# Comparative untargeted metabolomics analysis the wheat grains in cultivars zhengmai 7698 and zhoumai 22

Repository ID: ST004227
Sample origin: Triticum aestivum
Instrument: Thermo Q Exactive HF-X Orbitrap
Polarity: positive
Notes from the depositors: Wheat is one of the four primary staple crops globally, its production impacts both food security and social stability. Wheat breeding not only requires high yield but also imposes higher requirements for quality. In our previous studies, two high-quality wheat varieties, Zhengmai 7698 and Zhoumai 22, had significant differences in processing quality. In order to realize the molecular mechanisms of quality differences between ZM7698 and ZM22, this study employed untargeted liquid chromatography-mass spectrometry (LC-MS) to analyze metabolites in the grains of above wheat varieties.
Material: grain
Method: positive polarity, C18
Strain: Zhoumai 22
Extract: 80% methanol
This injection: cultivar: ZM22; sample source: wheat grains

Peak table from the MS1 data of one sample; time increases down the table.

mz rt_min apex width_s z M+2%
510.7836 1.23 5.6e6 3 - -
778.6416 1.23 5.6e6 3 - -
1048.4969 1.23 5.6e6 2 - -
862.6031 1.23 5.4e6 2 - -
696.6786 1.23 5.1e6 2 - -
871.5893 1.23 4.8e6 2 1 -
1046.4986 1.23 4.6e6 2 - -
921.5556 1.23 4.5e6 2 - -
837.5954 1.23 4.5e6 2 - -
913.5690 1.23 4.5e6 2 1 -
780.6401 1.23 4.4e6 3 - -
946.5636 1.23 4.3e6 2 - -
864.6014 1.23 4.2e6 2 - -
1132.4583 1.23 4.2e6 2 - -
360.8326 1.23 3.8e6 5 - -
530.7539 1.23 3.8e6 2 - -
546.7279 1.23 2.2e7 3 1 14
231.9887 1.23 1.9e7 3 1 14
710.6540 1.23 1.8e7 3 1 71
294.8433 1.23 1.5e7 3 - -
878.5766 1.23 9.8e6 2 1 98
462.7660 1.23 9.2e6 3 - -
586.8764 1.23 7.0e6 2 - -
670.8377 1.23 6.4e6 2 - -
962.5375 1.23 6.1e6 2 - -
630.6895 1.23 5.0e6 2 - -
502.9148 1.23 4.8e6 2 - -
672.8359 1.23 3.8e6 2 - -
376.8953 1.24 2.4e7 2 - -
532.7029 1.24 1.7e7 2 - -
418.9536 1.24 1.6e7 3 - -
534.7006 1.24 1.4e7 2 - -
460.8566 1.24 1.3e7 2 - -
334.9921 1.24 1.3e7 3 - -
235.0570 1.24 6.7e6 3 - -
420.9516 1.24 5.1e6 2 - -
282.8162 1.25 1.7e7 2 - -
448.7414 1.25 1.1e7 2 - -
421.0403 1.25 7.4e6 2 - -
181.9617 1.25 7.2e6 2 - -
450.7389 1.25 7.1e6 2 - -
218.0428 1.25 5.8e6 3 - -
264.8447 1.25 5.3e6 2 - -
227.1157 1.25 4.9e6 3 - -
194.0330 1.25 4.1e6 5 - -
196.0487 1.25 3.7e6 3 - -
236.0798 1.26 2.8e7 2 - -
372.2356 1.26 1.8e7 2 - -
284.1373 1.26 8.8e6 2 - -
410.9856 1.26 7.7e6 5 - -
432.7677 1.26 5.5e6 3 - -
528.8446 1.26 4.9e6 3 - -
455.0121 1.27 2.5e7 2 1 48
266.1600 1.27 2.5e7 2 1 -
246.1814 1.27 2.4e7 2 1 -
154.1340 1.27 2.3e7 2 - -
114.8929 1.27 2.3e7 3 - -
282.9053 1.27 2.0e7 3 - -
130.0976 1.27 1.7e7 3 - -
192.9989 1.27 1.6e7 4 - -
158.0926 1.27 1.6e7 4 - -
214.8502 1.27 1.5e7 4 - -
176.1162 1.27 1.3e7 3 - -
116.0709 1.27 1.2e7 4 - -
187.1444 1.27 1.2e7 2 - -
452.9147 1.27 1.2e7 2 - -
356.8377 1.27 1.2e7 2 - -
110.0716 1.27 1.1e7 3 - -
170.0926 1.27 1.0e7 2 - -
284.9026 1.27 1.0e7 3 - -
551.0891 1.27 7.4e6 3 1 -
528.9451 1.27 7.2e6 2 - -
454.9119 1.27 7.0e6 2 - -
152.0707 1.27 6.5e6 2 - -
224.1130 1.27 6.5e6 3 - -
530.9424 1.27 5.8e6 1 - -
417.9218 1.27 5.7e6 2 - -
418.8380 1.27 5.5e6 2 - -
336.6909 1.27 5.5e6 1 - -
169.0973 1.27 5.4e6 1 - -
514.9153 1.27 5.2e6 2 - -
162.0762 1.27 5.2e6 5 - -
321.8453 1.27 5.1e6 2 - -
363.0081 1.27 5.0e6 4 - -
430.7703 1.27 4.8e6 2 - -
123.5944 1.27 4.4e6 3 - -
526.8473 1.27 4.4e6 2 - -
116.8911 1.27 4.2e6 3 - -
382.8610 1.27 4.1e6 3 - -
259.9854 1.27 3.8e6 4 - -
186.8286 1.27 3.8e6 2 - -
196.0818 1.27 3.8e6 4 - -
318.1297 1.27 3.7e6 2 - -
116.0345 1.28 2.0e7 4 1 -
344.9055 1.28 1.6e7 3 - -
517.0124 1.28 1.5e7 4 1 17
291.9750 1.28 1.3e7 4 - -
247.9126 1.28 1.1e7 3 - -
209.9568 1.28 9.2e6 3 - -
379.9660 1.28 7.6e6 3 - -
383.8452 1.28 6.3e6 3 - -
196.8781 1.28 5.9e6 4 - -
176.8943 1.28 5.8e6 4 - -
143.0340 1.28 4.2e6 5 - -
345.8894 1.28 4.0e6 3 - -
185.0325 1.28 1.6e7 4 - -
222.9884 1.28 1.0e7 3 - -
155.0428 1.28 9.6e6 4 - -
310.8286 1.28 7.4e6 4 - -
373.0297 1.28 6.0e6 4 - -
475.1770 1.29 1.5e7 4 1 -
254.0192 1.29 9.2e6 4 - -
357.9620 1.29 5.3e6 3 - -
501.0385 1.29 4.1e6 4 - -
243.1836 1.30 2.0e7 2 - -
120.0657 1.30 1.8e7 2 - -
216.0634 1.30 9.7e6 4 - -
476.1608 1.30 8.5e6 4 1 -
322.9695 1.30 7.8e6 3 - -
113.0001 1.30 6.4e6 3 - -
245.1805 1.30 6.2e6 2 - -
272.9773 1.30 5.0e6 3 - -
333.0695 1.30 4.6e6 3 - -
139.0390 1.30 4.4e6 5 - -
461.0458 1.30 4.4e6 4 - -
169.0497 1.30 4.1e6 5 - -
335.0738 1.30 3.8e6 4 - -
279.0478 1.31 2.1e7 4 1 -
431.9990 1.31 1.1e7 3 - -
285.0138 1.31 8.8e6 3 - -
247.0580 1.31 8.7e6 3 - -
236.9927 1.31 7.1e6 3 - -
165.0759 1.31 6.3e6 4 - -
295.1138 1.31 6.2e6 3 - -
259.0928 1.31 5.1e6 3 - -
223.9724 1.31 4.9e6 2 - -
432.2216 1.31 4.8e6 3 - -
293.0843 1.31 4.8e6 4 - -
153.0547 1.31 4.8e6 4 - -
132.0657 1.31 4.5e6 3 - -
129.0547 1.31 4.4e6 4 - -
111.0443 1.31 4.2e6 4 - -
277.1396 1.31 3.8e6 4 - -
124.9998 1.32 1.1e7 4 - -
203.0528 1.32 1.1e7 4 - -
441.1761 1.32 1.1e7 3 - -
215.0180 1.32 1.1e7 2 - -
183.0866 1.32 9.9e6 4 - -
383.0954 1.32 8.2e6 2 - -
235.0216 1.32 7.8e6 3 - -
206.1025 1.32 6.6e6 5 - -
358.1751 1.32 6.3e6 2 - -
186.0166 1.32 6.3e6 2 - -
263.0740 1.32 5.2e6 3 - -
249.0372 1.32 4.4e6 3 - -
252.9737 1.32 3.9e6 3 - -
316.1171 1.32 3.7e6 1 - -
515.2131 1.33 2.0e7 3 1 -
205.0685 1.33 1.5e7 3 - -
309.1291 1.33 1.4e7 4 - -
119.0929 1.33 1.3e7 1 - -
191.0318 1.33 1.0e7 2 - -
234.0974 1.33 6.9e6 8 - -
553.1688 1.33 5.9e6 3 - -
221.5312 1.33 1.2e7 4 - -
292.1979 1.33 7.4e6 4 - -
175.0579 1.33 6.7e6 3 - -
135.0651 1.33 3.9e6 5 - -
397.0742 1.33 3.8e6 4 - -
413.1449 1.34 1.4e7 2 - -
177.0621 1.34 7.8e6 3 - -
301.1524 1.34 7.4e6 3 - -
206.0460 1.34 6.1e6 3 - -
339.0987 1.34 5.9e6 2 - -
397.1709 1.34 4.0e6 2 - -
300.9632 1.34 3.7e6 6 - -
507.2793 1.35 1.0e7 2 - -
118.4290 1.35 7.7e6 5 - -
117.7449 1.35 7.3e6 5 - -
301.1427 1.35 7.0e6 3 - -
166.0535 1.35 1.2e7 5 - -
469.3231 1.35 9.6e6 2 - -
492.2677 1.35 5.1e6 2 - -
439.1423 1.36 1.6e7 2 - -
236.1625 1.36 1.2e7 3 - -
564.2136 1.36 1.0e7 2 - -
549.2133 1.36 6.6e6 2 - -
520.2236 1.36 4.1e6 1 - -
1390.8791 1.36 3.9e6 3 - -
489.1145 1.36 1.2e7 6 1 -
221.5358 1.36 1.1e7 3 - -
382.1906 1.36 4.4e6 3 - -
594.2239 1.37 2.2e7 4 1 -
608.2395 1.37 1.7e7 5 1 -
624.2346 1.37 8.8e6 3 - -
814.2817 1.37 8.4e6 2 - -
638.2101 1.37 7.3e6 4 - -
476.1612 1.37 7.0e6 5 - -
310.1130 1.37 6.1e6 5 - -
799.2822 1.37 5.8e6 3 - -
264.1079 1.37 3.9e6 6 - -
462.1819 1.37 6.8e6 4 - -
433.1744 1.37 4.8e6 5 - -
153.0759 1.37 4.4e6 9 - -
770.2921 1.37 4.1e6 5 - -
265.1119 1.38 2.8e7 5 1 -
248.1130 1.38 2.1e7 4 - -
144.0478 1.38 1.1e7 6 - -
192.0869 1.38 5.2e6 6 - -
472.1660 1.38 4.3e6 4 - -
483.1572 1.38 4.3e6 3 - -
273.0639 1.38 3.7e6 5 - -
122.0714 1.38 1.8e7 5 - -
306.2024 1.38 1.6e7 4 - -
414.1607 1.38 7.9e6 4 - -
292.1026 1.38 6.5e6 5 - -
501.1674 1.38 5.6e6 2 - -
432.1712 1.39 2.8e7 4 - -
867.2375 1.39 1.9e7 4 1 18
475.1770 1.39 1.7e7 4 1 -
146.0814 1.39 1.3e7 5 - -
687.1742 1.39 1.1e7 4 1 -
175.1079 1.39 1.1e7 7 - -
1047.3009 1.39 8.1e6 4 1 -
1029.2888 1.39 6.9e6 4 - -
255.1341 1.39 6.0e6 4 - -
221.5399 1.39 3.7e6 10 - -
203.1505 1.40 2.5e7 8 - -
505.1765 1.40 8.5e6 6 - -
186.0763 1.40 8.2e6 5 - -
261.0371 1.40 7.4e6 10 - -
132.0770 1.40 6.6e6 4 - -
171.0766 1.40 5.5e6 5 - -
305.1345 1.40 5.4e6 6 - -
236.1131 1.40 5.1e6 6 - -
222.0974 1.40 5.1e6 5 - -
267.1271 1.40 3.7e6 5 - -
487.1658 1.41 2.7e7 5 1 -
271.0813 1.41 2.4e7 6 1 -
649.2190 1.41 2.2e7 5 1 -
342.1396 1.41 2.1e7 6 1 -
667.2285 1.41 2.0e7 5 1 -
620.2397 1.41 1.5e7 4 1 -
204.0869 1.41 1.5e7 6 - -
446.1868 1.41 1.3e7 5 - -
458.1868 1.41 1.3e7 3 1 -
685.2378 1.41 1.2e7 4 - -
253.0708 1.41 1.2e7 6 - -
112.0510 1.41 1.1e7 5 - -
115.0393 1.41 1.1e7 10 - -
287.0796 1.41 1.1e7 5 - -
494.1869 1.41 9.4e6 5 - -
276.1191 1.41 9.3e6 5 - -
247.0814 1.41 9.3e6 5 - -
241.0378 1.41 7.9e6 5 - -
261.1810 1.41 7.5e6 5 - -
161.0922 1.41 7.5e6 5 - -
196.0819 1.41 7.4e6 6 - -
126.0663 1.41 7.0e6 5 - -
504.1924 1.41 7.0e6 5 - -
211.0601 1.41 6.0e6 5 - -
428.1765 1.41 5.7e6 5 - -
141.1022 1.41 5.6e6 6 - -
150.0776 1.41 4.4e6 5 - -
143.0816 1.41 4.2e6 6 - -
178.0712 1.41 4.1e6 6 - -
251.0764 1.41 3.7e6 6 - -
289.0919 1.42 2.7e7 7 1 -
124.0396 1.42 2.7e7 6 - -
187.1079 1.42 2.7e7 5 1 -
260.1971 1.42 1.7e7 4 - -
163.0602 1.42 1.7e7 6 - -
256.0817 1.42 1.7e7 6 1 -
236.1495 1.42 1.6e7 6 - -
220.0818 1.42 1.6e7 5 - -
134.0812 1.42 1.6e7 6 - -
111.0443 1.42 1.5e7 8 - -
174.0763 1.42 1.4e7 6 - -
143.1180 1.42 1.3e7 5 - -
509.1479 1.42 1.2e7 7 1 -
247.1766 1.42 1.0e7 4 - -
160.0970 1.42 1.0e7 5 - -
128.0707 1.42 8.2e6 9 - -
291.0643 1.42 7.9e6 4 - -
230.0961 1.42 7.8e6 4 - -
307.1026 1.42 7.1e6 7 - -
181.0496 1.42 6.9e6 8 - -
130.0977 1.42 6.6e6 5 - -
190.1440 1.42 6.3e6 5 - -
291.1300 1.42 6.2e6 6 - -
125.1077 1.42 5.7e6 4 - -
197.0482 1.42 5.3e6 5 - -
190.1077 1.42 5.0e6 6 - -
294.1184 1.42 5.0e6 7 - -
219.0977 1.42 4.9e6 5 - -
671.2008 1.42 4.5e6 6 - -
346.2338 1.42 4.4e6 6 - -
349.1355 1.42 4.2e6 5 - -
811.2715 1.42 4.1e6 4 - -
173.0923 1.42 4.0e6 5 - -
202.0713 1.42 4.0e6 7 - -
147.0896 1.42 4.0e6 5 - -
232.1183 1.42 3.9e6 6 - -
347.0949 1.43 2.1e7 6 1 -
207.0654 1.43 1.8e7 6 - -
179.0486 1.43 1.3e7 5 - -
812.2596 1.43 1.2e7 5 1 -
170.0813 1.43 1.1e7 5 - -
162.0761 1.43 9.8e6 7 - -
233.0591 1.43 9.5e6 5 - -
245.0770 1.43 9.1e6 4 - -
223.0602 1.43 8.9e6 6 - -
139.0389 1.43 8.8e6 9 - -
142.0864 1.43 7.8e6 6 - -
252.1081 1.43 7.6e6 11 - -
290.1348 1.43 7.3e6 5 - -
343.1238 1.43 7.3e6 9 - -
153.0547 1.43 6.1e6 208 - -
218.1026 1.43 6.0e6 5 - -
259.0814 1.43 6.0e6 6 - -
128.0819 1.43 5.3e6 5 - -
193.0498 1.43 5.0e6 6 - -
290.2187 1.43 4.9e6 5 - -
160.1081 1.43 4.6e6 5 - -
303.1553 1.43 4.4e6 5 - -
231.0655 1.43 4.3e6 6 - -
290.0805 1.43 4.2e6 3 - -
974.3143 1.43 3.8e6 7 - -
267.0864 1.44 2.3e7 6 1 -
644.2395 1.44 2.3e7 9 1 -
173.1399 1.44 1.5e7 5 - -
284.0990 1.44 1.2e7 5 - -
137.0458 1.44 1.1e7 5 - -
171.0653 1.44 1.0e7 6 - -
200.1283 1.44 9.0e6 6 - -
188.0919 1.44 8.7e6 6 - -
442.1919 1.44 8.5e6 5 - -
125.0235 1.44 7.3e6 33 - -
141.0547 1.44 7.0e6 8 - -
177.0548 1.44 6.9e6 7 - -
151.0390 1.44 4.5e6 8 - -
249.0764 1.44 4.5e6 5 - -
137.0597 1.44 4.2e6 17 - -
230.1520 1.44 4.2e6 6 - -
162.0220 1.44 4.0e6 5 - -
189.0549 1.44 3.8e6 6 - -
194.1178 1.44 3.8e6 4 - -
158.1177 1.44 3.8e6 5 - -
262.1286 1.45 1.7e7 6 1 -
280.1392 1.45 1.3e7 5 - -
199.0600 1.45 1.2e7 10 - -
649.1943 1.45 1.2e7 9 1 -
251.0698 1.45 1.1e7 5 1 -
174.1603 1.45 7.9e6 4 - -
129.0548 1.45 7.6e6 10 - -
744.2918 1.45 6.0e6 5 1 -
172.0606 1.45 5.8e6 6 - -
274.0923 1.45 5.2e6 6 - -
129.1025 1.45 4.3e6 4 - -
374.1082 1.46 1.4e7 5 - -
140.0468 1.46 7.3e6 9 - -
113.0236 1.46 6.0e6 141 - -
784.3079 1.46 7.2e6 6 1 -
129.0183 1.46 6.4e6 8 - -
139.0026 1.46 6.3e6 5 - -
153.0408 1.46 5.4e6 5 - -
319.2591 1.46 5.0e6 3 - -
146.1176 1.48 1.3e7 9 - -
118.0929 1.48 1.2e7 4 - -
143.0340 1.48 6.1e6 215 - -
900.2043 1.48 5.3e6 8 1 -
1062.2571 1.49 5.0e6 9 1 -
396.0350 1.50 2.4e7 30 1 -
684.2557 1.50 9.0e6 12 1 -
851.2640 1.50 7.6e6 10 1 -
362.0969 1.51 2.2e7 11 2 -
776.2344 1.51 1.4e7 8 2 -
614.1828 1.51 1.3e7 8 2 -
452.1099 1.51 7.3e6 11 2 -
533.1555 1.51 7.0e6 8 2 -
427.0761 1.51 7.0e6 12 - -
294.0033 1.51 4.8e6 9 - -
622.1689 1.51 4.7e6 5 2 -
857.2608 1.51 4.5e6 11 2 -
1031.3290 1.51 4.4e6 8 1 -
784.2209 1.51 4.3e6 10 2 -
1028.3190 1.51 4.3e6 8 2 -
768.2451 1.51 4.1e6 11 2 -
703.1944 1.51 4.1e6 5 2 -
704.1928 1.51 3.8e6 9 - -
695.2083 1.52 1.1e7 6 2 -
605.1765 1.52 1.0e7 12 2 -
435.1347 1.52 6.4e6 10 2 -
451.1096 1.52 5.8e6 12 - -
532.1363 1.52 5.0e6 11 2 -
516.1616 1.52 4.5e6 11 2 -
686.2500 1.53 2.0e7 7 1 8
533.1360 1.53 4.9e6 11 2 -
118.0636 1.53 4.2e6 4 - -
367.0817 1.53 4.0e6 10 - -
